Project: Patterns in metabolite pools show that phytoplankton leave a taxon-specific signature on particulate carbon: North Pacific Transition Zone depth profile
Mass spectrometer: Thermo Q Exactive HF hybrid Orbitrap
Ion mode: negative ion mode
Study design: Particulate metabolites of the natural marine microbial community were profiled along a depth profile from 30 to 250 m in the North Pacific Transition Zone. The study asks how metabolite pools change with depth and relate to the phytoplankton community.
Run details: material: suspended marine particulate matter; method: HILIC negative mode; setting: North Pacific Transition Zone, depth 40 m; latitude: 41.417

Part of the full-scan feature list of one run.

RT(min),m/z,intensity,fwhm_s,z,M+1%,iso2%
0.09,95.024,4.5e5,3,-,-,-
0.10,88.003,4.5e5,9,-,-,-
0.10,103.003,3.8e5,4,-,-,-
0.10,227.202,3.1e5,9,-,-,-
0.12,100.039,3.4e5,11,-,-,-
0.12,143.035,3.1e5,10,-,-,-
0.12,128.035,2.4e5,6,-,-,-
0.12,87.019,2.0e5,4,-,-,-
0.12,155.035,1.9e5,7,-,-,-
0.13,61.027,3.8e5,18,-,-,-
0.13,144.975,2.5e5,9,-,-,-
0.13,227.625,2.4e5,10,-,-,-
0.13,102.055,2.3e5,10,-,-,-
0.13,115.003,2.1e5,9,-,-,-
0.13,165.019,1.8e5,8,-,-,-
0.13,166.957,1.2e5,8,-,-,-
0.13,188.939,9.9e4,7,-,-,-
0.15,80.011,2.8e5,12,-,-,-
0.16,125.899,2.7e5,6,-,-,-
0.16,122.967,1.4e5,7,-,-,-
0.18,206.047,2.8e5,15,-,-,-
0.18,158.911,2.5e5,10,-,-,-
0.18,151.039,1.5e5,32,-,-,-
0.20,249.971,1.6e5,8,-,-,-
0.21,227.621,2.1e5,16,-,-,-
0.21,250.037,1.5e5,19,-,-,-
0.23,160.911,2.2e5,23,-,-,-
0.23,158.008,1.6e5,14,-,-,-
0.24,118.926,1.7e5,33,-,-,-
0.29,139.937,1.3e5,11,-,-,-
0.31,132.056,2.7e5,15,-,-,-
0.32,107.035,4.3e5,9,-,-,-
0.32,82.040,2.8e5,17,-,-,-
0.32,145.051,2.1e5,8,-,-,-
0.32,117.091,1.4e5,50,-,-,-
0.34,227.617,2.4e5,16,-,-,-
0.34,110.035,1.3e5,8,-,-,-
0.37,61.002,4.0e5,10,-,-,-
0.37,213.073,1.6e5,26,-,-,-
0.41,99.019,1.2e5,8,-,-,-
0.45,157.015,1.4e5,19,-,-,-
0.45,328.017,1.4e5,26,-,-,-
0.45,96.008,9.2e4,7,-,-,-
0.46,381.204,2.1e5,21,-,-,-
0.48,143.915,2.2e5,47,-,-,-
0.49,227.202,1.7e5,116,-,-,-
0.51,227.612,2.4e5,9,-,-,-
0.52,61.027,3.2e5,7,-,-,-
0.52,60.974,2.1e5,8,-,-,-
0.52,61.010,1.9e5,8,-,-,-
0.57,249.971,1.6e5,8,-,-,-
0.57,61.037,1.4e5,19,-,-,-
0.62,60.975,2.3e5,5,-,-,-
0.63,61.998,2.0e5,12,-,-,-
0.63,130.930,1.1e5,11,-,-,-
0.65,227.608,2.2e5,7,-,-,-
0.66,61.027,3.7e5,14,-,-,-
0.66,100.039,1.3e5,6,-,-,-
0.68,109.941,1.4e5,7,-,-,-
0.68,136.891,1.2e5,5,-,-,-
0.69,249.970,1.3e5,11,-,-,-
0.72,227.605,2.2e5,13,-,-,-
0.83,100.003,9.3e4,6,-,-,-
0.85,88.003,1.8e5,16,-,-,-
0.86,72.008,1.3e5,9,-,-,-
0.88,143.034,2.0e5,29,-,-,-
0.88,210.059,1.4e5,16,-,-,-
0.88,109.941,9.3e4,11,-,-,-
0.89,60.979,2.4e5,19,-,-,-
0.91,250.037,1.4e5,58,-,-,-
0.94,93.034,4.8e5,69,-,-,-
0.94,60.957,3.6e5,30,-,-,-
0.94,61.004,2.8e5,8,-,-,-
0.95,60.974,2.2e5,30,-,-,-
0.95,241.997,1.2e5,5,-,-,-
0.98,61.036,3.2e5,58,-,-,-
0.98,98.024,1.7e5,17,-,-,-
0.98,130.930,1.4e5,11,-,-,-
1.00,89.023,1.3e5,30,-,-,-
1.01,72.992,1.3e5,15,-,-,-
1.03,91.029,3.0e5,9,-,-,-
1.03,124.051,1.8e5,77,-,-,-
1.03,123.055,1.6e5,58,-,-,-
1.04,120.056,2.6e5,5,-,-,-
1.04,76.969,1.2e5,10,-,-,-
1.06,215.074,1.3e5,12,-,-,-
1.06,151.039,1.3e5,25,-,-,-
1.07,61.006,1.5e5,8,-,-,-
1.09,78.918,1.8e5,47,-,-,-
1.09,91.039,1.2e5,14,-,-,-
1.09,158.008,9.6e4,15,-,-,-
1.10,227.600,2.2e5,22,-,-,-
1.10,169.098,2.1e5,83,-,-,-
1.10,226.054,1.6e5,25,-,-,-
1.10,213.073,1.3e5,11,-,-,-
1.12,249.970,9.6e4,8,-,-,-
1.13,107.035,4.5e5,8,-,-,-
1.15,99.044,1.2e5,10,-,-,-
1.16,117.018,1.3e5,7,-,-,-
1.18,61.027,3.8e5,31,-,-,-
